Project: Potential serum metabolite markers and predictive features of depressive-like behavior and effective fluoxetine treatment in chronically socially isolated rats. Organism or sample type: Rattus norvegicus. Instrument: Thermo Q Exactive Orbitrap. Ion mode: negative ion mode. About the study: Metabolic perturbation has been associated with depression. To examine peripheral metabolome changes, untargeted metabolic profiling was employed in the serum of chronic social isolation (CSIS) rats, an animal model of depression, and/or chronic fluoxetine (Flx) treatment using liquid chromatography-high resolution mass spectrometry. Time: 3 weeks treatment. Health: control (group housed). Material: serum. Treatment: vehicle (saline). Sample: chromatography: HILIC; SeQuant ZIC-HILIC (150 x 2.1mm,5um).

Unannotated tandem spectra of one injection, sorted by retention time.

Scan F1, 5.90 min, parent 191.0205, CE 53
56.8244	720
60.6833	809
85.0299	999
89.8354	754
130.0827	949

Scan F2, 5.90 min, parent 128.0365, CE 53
58.9369	279
61.1947	308
63.8958	261
68.8167	310
69.3549	295
75.8489	300
88.5446	305
105.6987	344
120.2748	286
128.0368	999

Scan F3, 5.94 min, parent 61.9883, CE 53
61.9883	999

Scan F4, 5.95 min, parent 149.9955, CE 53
58.0578	414
70.2778	437
71.6623	464
71.7666	546
89.1314	453
106.0060	799
149.9956	999

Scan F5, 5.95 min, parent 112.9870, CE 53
50.9519	76
62.9606	89
68.9957	999
69.0346	107
88.8765	93

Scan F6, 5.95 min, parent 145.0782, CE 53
63.1010	739
65.7756	758
80.0767	921
120.8208	999

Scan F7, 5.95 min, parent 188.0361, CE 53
51.0584	41
65.9985	63
91.9765	58
144.0469	999

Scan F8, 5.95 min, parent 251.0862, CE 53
53.9093	930
75.9366	936
137.8537	999

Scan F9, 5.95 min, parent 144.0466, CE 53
91.9743	197
102.1349	82
111.6438	74
144.0469	999

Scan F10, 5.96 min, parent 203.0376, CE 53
57.0647	635
88.0410	999
91.9731	820
188.1844	828

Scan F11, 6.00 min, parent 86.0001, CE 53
51.7866	217
59.5837	183
69.6322	243
86.0002	999

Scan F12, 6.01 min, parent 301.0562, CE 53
59.0137	638
66.0218	541
71.0140	621
95.0151	768
123.0107	999
136.0011	666
152.8735	646
211.2521	599

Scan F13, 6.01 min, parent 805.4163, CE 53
79.9577	999
216.1069	115
346.2502	101
512.2700	653
780.6386	145

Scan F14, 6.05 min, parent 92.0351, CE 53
51.3667	127
54.3155	108
61.8538	125
71.6298	134
89.2615	115
89.6901	125
92.0353	999

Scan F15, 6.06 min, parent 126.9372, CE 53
56.7423	220
62.4856	235
82.9466	999
91.9754	809

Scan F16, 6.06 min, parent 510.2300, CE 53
58.9183	662
140.9525	705
217.0826	999
475.7298	721

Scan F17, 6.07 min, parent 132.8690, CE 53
58.3359	158
69.7167	172
71.0139	230
89.3009	171
102.3930	209
115.0050	284
132.8693	999

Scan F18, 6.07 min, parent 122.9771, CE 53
78.0065	71
79.9578	999
91.9759	126
94.9818	196
122.9774	229

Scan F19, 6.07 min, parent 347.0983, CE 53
53.9974	648
91.9735	999
137.8190	639
244.1673	669
298.2261	761

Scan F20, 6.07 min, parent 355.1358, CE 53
61.9883	617
65.0406	412
88.9250	485
91.9756	999
138.0724	445
347.2054	458

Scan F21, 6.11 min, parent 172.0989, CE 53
55.0580	105
71.0140	295
74.9917	150
91.9735	141
110.0988	999
115.0777	765

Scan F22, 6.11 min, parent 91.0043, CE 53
54.5045	999
55.5629	905
60.4929	954
61.6932	931

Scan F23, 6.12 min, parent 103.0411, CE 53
57.0345	354
59.0137	985
73.0297	317
91.9759	999
103.0412	829

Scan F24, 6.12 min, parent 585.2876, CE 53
59.0139	860
71.0804	628
91.9763	989
120.0902	768
197.9177	737
210.1464	719
318.8233	999

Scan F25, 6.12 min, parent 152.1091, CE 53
51.5500	558
59.9611	637
69.2996	584
73.5357	618
89.2542	628
91.9754	999

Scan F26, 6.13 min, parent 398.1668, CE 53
53.0144	697
86.9494	634
91.9755	999
263.0306	628
263.7354	648

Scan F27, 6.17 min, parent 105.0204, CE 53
59.0137	150
65.9734	17
72.9932	428
75.0089	342
105.0205	999

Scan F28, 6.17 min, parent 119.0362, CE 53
60.6719	67
72.9934	392
75.0091	293
79.4859	62
119.0363	999

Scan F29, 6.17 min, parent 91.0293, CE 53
55.0190	224
55.0785	204
57.9380	261
57.9976	192
77.0579	228
78.8859	245
79.0389	277
89.0303	230
91.0295	999

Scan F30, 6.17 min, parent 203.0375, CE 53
69.9566	144
99.0218	168
115.0221	999
125.0269	199
203.0379	764
